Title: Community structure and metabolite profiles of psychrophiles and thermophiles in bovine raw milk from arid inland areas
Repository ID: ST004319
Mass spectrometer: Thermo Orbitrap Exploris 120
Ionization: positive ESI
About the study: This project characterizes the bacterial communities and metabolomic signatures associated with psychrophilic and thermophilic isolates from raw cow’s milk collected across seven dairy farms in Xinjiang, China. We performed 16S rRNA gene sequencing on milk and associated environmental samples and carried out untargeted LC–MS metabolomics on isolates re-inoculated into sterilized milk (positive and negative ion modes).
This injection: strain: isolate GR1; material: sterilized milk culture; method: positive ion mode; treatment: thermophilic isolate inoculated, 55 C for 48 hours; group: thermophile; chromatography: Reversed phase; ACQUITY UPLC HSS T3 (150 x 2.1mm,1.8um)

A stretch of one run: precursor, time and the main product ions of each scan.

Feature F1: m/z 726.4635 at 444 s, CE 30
89.0602	570
97.0648	334
133.0864	299
190.2286	321
214.0789	333
333.1518	999
334.1549	526
335.1702	370
379.2508	308
659.2904	701
660.6036	354
685.4430	476

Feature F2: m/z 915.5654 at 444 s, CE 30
317.2097	506
549.2511	549
550.2543	134
577.2462	299
599.5048	97
608.2648	269
609.2720	629
610.2756	147
621.4878	82
635.4663	999
636.2634	122
636.4686	233
637.2670	571
638.2702	150

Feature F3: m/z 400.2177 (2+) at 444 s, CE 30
95.0863	137
147.1173	999
161.1344	118
184.0733	124
352.6824	206
473.1629	178
491.1642	551
492.1786	143
514.1870	215
547.2287	716
548.2390	266
588.2568	451
589.2623	155
661.3268	117

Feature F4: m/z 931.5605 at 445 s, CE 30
517.2248	239
535.2353	125
561.2150	197
565.2460	999
566.2523	871
567.2566	157
579.2252	142
593.2410	443
594.2457	167
620.2279	145
621.2355	482
622.2413	178
653.2619	464
654.2684	133

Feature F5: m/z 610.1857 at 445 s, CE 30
73.0470	529
91.0575	306
114.0737	182
149.0452	234
167.0558	185
221.0851	292
239.0956	447
285.0104	788
299.0625	454
355.0709	999
356.0714	221
418.9962	186
441.2104	181
497.2733	321

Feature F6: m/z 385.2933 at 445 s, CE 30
69.0704	9
71.0858	9
81.0700	10
98.0793	9
184.0736	24
264.2679	14
329.2111	15
340.3209	9
385.2936	999

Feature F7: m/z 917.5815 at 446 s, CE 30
317.2094	223
503.2457	340
521.2561	227
547.2355	211
551.2654	275
552.2742	434
565.2462	726
566.2496	161
579.2615	999
580.2670	381
606.2488	227
607.2563	579
636.4698	370
639.2819	579

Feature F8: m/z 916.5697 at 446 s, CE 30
317.2096	652
549.2510	420
550.2536	296
552.2742	267
565.2459	462
579.2614	762
607.2568	406
609.2711	492
610.2751	312
635.4662	999
636.4692	613
637.2667	352
638.2699	316
639.2818	433

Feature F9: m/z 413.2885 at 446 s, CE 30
57.0699	19
83.0856	14
84.0891	19
121.1005	14
231.0832	33
355.2795	22
356.3875	31
368.3507	15
413.2856	999

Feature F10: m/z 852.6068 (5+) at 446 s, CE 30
583.3940	634
612.4150	704
641.4359	716
670.4567	697
679.4625	704
699.4771	701
728.4979	589
737.5037	862
795.5462	986
854.5888	622
911.6315	999
969.6731	936
1027.7148	732
1085.7567	564

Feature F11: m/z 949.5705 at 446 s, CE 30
533.2194	118
539.2657	58
550.2204	69
565.2463	999
566.2491	270
567.2600	104
611.2520	113
622.2427	132
625.2693	93
629.2642	74
653.2623	886
654.2658	238
670.2648	82
671.2722	165

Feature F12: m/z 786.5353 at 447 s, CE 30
86.0969	27
123.0921	31
124.0872	999
125.0715	32
125.0910	28
184.0738	634
439.2041	89
495.2671	476
496.2714	74
551.3298	264
552.3303	46
607.3979	46
786.5324	189

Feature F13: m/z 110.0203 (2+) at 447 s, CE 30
77.9989	555
86.5058	38
87.0042	999
87.5055	60
88.0045	64
89.5069	610
90.0086	52
98.5122	653
99.0137	47
99.5124	71
110.0203	538
113.9639	314
131.9745	127
154.9908	81

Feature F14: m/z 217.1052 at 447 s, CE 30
57.0096	18
217.1052	999

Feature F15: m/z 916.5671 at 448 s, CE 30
317.2096	662
549.2510	410
550.2543	300
552.2746	257
565.2457	478
579.2612	740
607.2568	366
609.2710	503
610.2752	339
635.4662	999
636.4691	586
637.2670	363
638.2707	309
639.2816	432

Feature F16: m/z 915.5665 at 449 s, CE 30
317.2095	522
549.2508	576
550.2542	121
577.2458	297
599.5049	97
608.2642	281
609.2715	644
610.2753	144
621.4871	88
635.4659	999
636.2627	128
636.4680	228
637.2666	570
638.2698	145

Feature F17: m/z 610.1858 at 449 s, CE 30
73.0470	449
91.0576	332
114.0736	235
149.0454	191
167.0559	170
221.0849	282
239.0956	417
285.0105	759
299.0627	441
355.0710	999
356.0717	205
418.9965	195
441.2113	155
497.2740	283

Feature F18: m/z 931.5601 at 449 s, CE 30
517.2248	231
561.2149	203
565.2457	999
566.2523	846
567.2568	150
579.2254	158
593.2408	458
594.2459	176
620.2281	154
621.2357	489
622.2414	182
625.2666	117
653.2619	487
654.2686	138

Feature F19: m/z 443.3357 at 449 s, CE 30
275.1119	26
443.3376	999

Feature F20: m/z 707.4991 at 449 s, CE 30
439.2043	158
440.2068	22
495.2667	999
496.2700	160
551.3293	609
552.3329	99
607.3924	176
608.3951	28
707.4969	203

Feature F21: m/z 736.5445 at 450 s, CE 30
84.6246	837
98.6312	859
304.2470	866
643.9617	952
653.7667	999
